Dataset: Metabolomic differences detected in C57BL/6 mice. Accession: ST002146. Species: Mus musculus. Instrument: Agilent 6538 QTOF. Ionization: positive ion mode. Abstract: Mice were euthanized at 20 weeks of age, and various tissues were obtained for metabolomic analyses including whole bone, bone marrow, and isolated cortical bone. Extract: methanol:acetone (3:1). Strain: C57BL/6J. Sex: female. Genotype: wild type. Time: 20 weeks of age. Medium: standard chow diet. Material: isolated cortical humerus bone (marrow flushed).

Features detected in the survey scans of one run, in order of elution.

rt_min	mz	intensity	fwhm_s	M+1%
23.59	872.822	2.7e3	50	-
23.59	1058.773	2.3e3	97	-
23.59	1142.730	2.2e3	65	-
23.59	1043.790	2.1e3	52	-
23.59	859.824	1.8e3	34	-
23.59	296.990	1.4e3	15	-
23.61	626.838	3.6e3	106	-
23.61	1152.763	2.7e3	57	-
23.61	490.868	2.6e3	16	-
23.61	218.103	2.0e3	106	-
23.61	231.058	1.5e3	10	-
23.64	828.802	8.3e3	108	24
23.64	694.824	3.7e3	110	-
23.64	1059.778	2.6e3	80	-
23.64	1034.759	2.4e3	102	-
23.64	269.985	2.3e3	14	-
23.64	1126.761	1.8e3	105	-
23.64	1086.809	1.7e3	83	-
23.64	881.822	1.6e3	44	-
23.64	893.812	1.5e3	7	-
23.64	1253.708	1.4e3	34	-
23.66	760.812	1.1e4	109	18
23.66	1006.757	3.0e3	93	-
23.66	1382.721	3.0e3	52	-
23.66	840.832	2.5e3	41	-
23.66	1194.746	1.9e3	108	-
23.66	1144.762	1.8e3	91	-
23.66	1033.769	1.8e3	93	-
23.66	800.848	1.8e3	34	-
23.66	1212.748	1.5e3	56	-
23.68	948.803	4.6e3	74	30
23.68	1236.720	3.5e3	72	40
23.68	1084.776	3.0e3	63	-
23.68	268.257	2.9e3	104	-
23.68	1304.705	2.6e3	75	-
23.68	966.772	2.5e3	102	-
23.68	804.829	2.5e3	23	-
23.68	1210.716	2.1e3	59	-
23.68	901.802	1.8e3	38	-
23.68	1169.742	1.8e3	80	-
23.68	126.969	1.7e3	16	-
23.68	1306.703	1.6e3	44	-
23.68	1278.717	1.4e3	15	-
23.70	1110.775	7.7e3	65	-
23.70	991.791	3.3e3	59	-
23.70	990.786	2.8e3	98	-
23.70	814.864	2.2e3	57	-
23.70	1450.706	1.9e3	63	-
23.70	165.135	1.6e3	16	-
23.70	908.816	1.6e3	90	-
23.70	1263.737	1.5e3	113	-
23.73	1042.790	8.6e3	75	-
23.73	744.839	7.7e3	8	-
23.73	1246.746	5.6e3	50	24
23.73	880.817	4.9e3	68	-
23.73	812.830	4.1e3	102	-
23.73	898.785	3.3e3	86	-
23.73	1220.749	2.8e3	41	-
23.73	1440.677	1.7e3	64	-
23.73	677.859	1.5e3	27	-
23.73	969.793	1.5e3	27	-
23.75	437.183	5.8e3	53	33
23.75	1016.789	3.7e3	79	33
23.75	830.796	3.6e3	79	-
23.75	558.852	3.2e3	108	-
23.75	1008.790	2.5e3	50	-
23.75	1076.776	2.0e3	86	-
23.75	1154.792	1.6e3	27	-
23.75	609.871	1.6e3	45	-
23.77	1178.759	6.2e3	63	-
23.77	1032.761	5.4e3	97	-
23.77	1100.747	4.8e3	78	35
23.77	1168.733	4.3e3	79	-
23.77	228.954	2.4e3	46	-
23.77	718.845	2.3e3	27	-
23.77	897.797	2.2e3	98	-
23.77	462.870	1.7e3	10	-
23.77	1004.814	1.6e3	41	-
23.80	907.817	3.0e3	61	-
23.80	975.803	2.5e3	72	57
23.80	1372.692	2.5e3	63	-
23.80	746.881	2.5e3	71	-
23.80	940.805	2.4e3	56	-
23.80	126.973	2.3e3	46	-
23.80	282.277	2.3e3	59	-
23.80	705.573	2.3e3	98	-
23.80	693.834	2.0e3	8	-
23.80	541.882	1.8e3	12	-
23.80	867.809	1.5e3	35	-
23.80	980.765	1.5e3	18	-
23.80	1288.741	1.4e3	40	-
23.80	752.785	1.4e3	20	-
23.80	1072.792	1.4e3	31	-
23.82	1314.731	3.6e3	45	-
23.82	771.845	3.2e3	68	49
23.82	888.763	1.8e3	23	-
23.82	333.144	1.6e3	27	-
23.84	703.855	3.4e3	67	-
23.84	175.118	2.7e3	11	-
23.84	369.252	1.5e3	10	-
23.84	432.911	1.4e3	74	-
23.86	499.894	2.4e3	52	-
23.86	935.791	1.6e3	57	-
23.86	799.824	1.4e3	15	-
23.86	1518.688	1.4e3	31	-
23.89	530.855	1.9e3	20	-
23.89	709.810	1.8e3	19	-
23.91	635.874	2.7e3	64	-
23.91	231.058	2.1e3	25	-
23.91	829.804	1.8e3	14	-
23.93	447.894	2.7e3	44	-
23.93	161.106	1.8e3	19	-
23.93	113.105	1.6e3	19	-
23.95	217.103	9.6e3	45	-
23.95	744.839	6.1e3	40	-
23.95	507.324	1.4e3	65	-
23.98	198.125	4.4e3	117	-
23.98	282.271	2.4e3	11	-
23.98	174.143	1.9e3	19	-
23.98	641.825	1.4e3	29	-
24.02	162.996	5.1e3	26	-
24.02	453.164	2.4e3	19	-
24.02	704.861	1.6e3	22	-
24.02	315.187	1.5e3	15	-
24.05	434.939	1.8e3	16	-
24.07	556.848	7.0e3	10	-
24.07	718.835	2.4e3	52	-
24.07	369.258	1.8e3	22	-
24.07	303.135	1.5e3	18	-
24.07	1140.784	1.4e3	30	-
24.09	269.985	2.5e3	11	-
24.09	252.965	2.1e3	50	-
24.09	610.902	2.1e3	14	-
24.09	956.745	1.6e3	15	-
24.09	530.847	1.5e3	65	-
24.11	312.033	2.2e3	83	-
24.11	315.181	1.4e3	14	-
24.14	311.002	1.9e3	12	-
24.16	650.852	1.7e3	31	-
24.16	163.130	1.6e3	14	-
24.16	774.872	1.4e3	27	-
24.20	453.164	2.1e3	31	-
24.20	802.788	1.8e3	14	-
24.23	556.856	6.0e3	30	-
24.23	106.952	2.2e3	12	-
24.23	291.116	1.8e3	10	-
24.23	199.125	1.6e3	37	-
24.23	177.010	1.4e3	29	-
24.25	786.826	2.3e3	30	-
24.25	528.902	1.7e3	53	-
24.25	144.137	1.6e3	44	-
24.27	289.155	3.2e3	12	-
24.27	269.991	2.2e3	49	-
24.27	804.838	1.9e3	18	-
24.27	406.951	1.4e3	7	-
24.29	170.959	1.7e3	19	-
24.32	499.901	2.1e3	29	-
24.32	734.802	2.0e3	8	-
24.34	355.272	1.6e3	27	-
24.34	818.770	1.6e3	34	-
24.34	399.305	1.4e3	34	-
24.36	240.230	2.2e3	30	-
24.36	116.106	2.0e3	18	-
24.36	514.872	1.4e3	27	-
24.39	231.053	2.2e3	20	-
24.39	600.869	1.4e3	12	-
24.41	163.125	1.9e3	22	-
24.41	709.819	1.4e3	14	-
24.43	213.139	2.2e3	15	-
24.43	446.886	2.0e3	45	-
24.45	178.154	2.4e3	20	-
24.45	610.910	2.1e3	52	-
24.45	379.907	1.5e3	12	-
24.48	116.102	2.6e3	23	-
24.48	228.949	2.2e3	31	-
24.48	610.902	1.8e3	11	-
24.48	732.862	1.7e3	78	-
24.48	625.854	1.4e3	29	-
24.50	176.141	5.1e3	99	-
24.50	804.829	1.6e3	10	-
24.52	761.820	1.5e3	10	-
24.54	311.923	1.5e3	11	-
24.54	802.788	1.4e3	20	58
24.54	385.287	1.4e3	22	-
24.54	288.150	1.4e3	87	-
24.57	289.119	2.7e3	30	-
24.57	106.952	2.0e3	12	-
24.57	598.833	1.7e3	11	-
24.59	149.110	2.0e3	8	-
24.59	368.423	1.7e3	8	-
24.61	703.865	1.6e3	10	-
24.66	556.848	4.6e3	16	-
24.66	499.894	1.7e3	30	-
24.66	355.279	1.6e3	14	-
24.68	315.181	1.5e3	23	-
24.70	1084.792	1.4e3	10	-
24.73	126.973	2.4e3	25	-
24.73	259.108	1.7e3	12	-
24.75	116.106	2.1e3	16	-
24.75	635.874	1.8e3	8	-
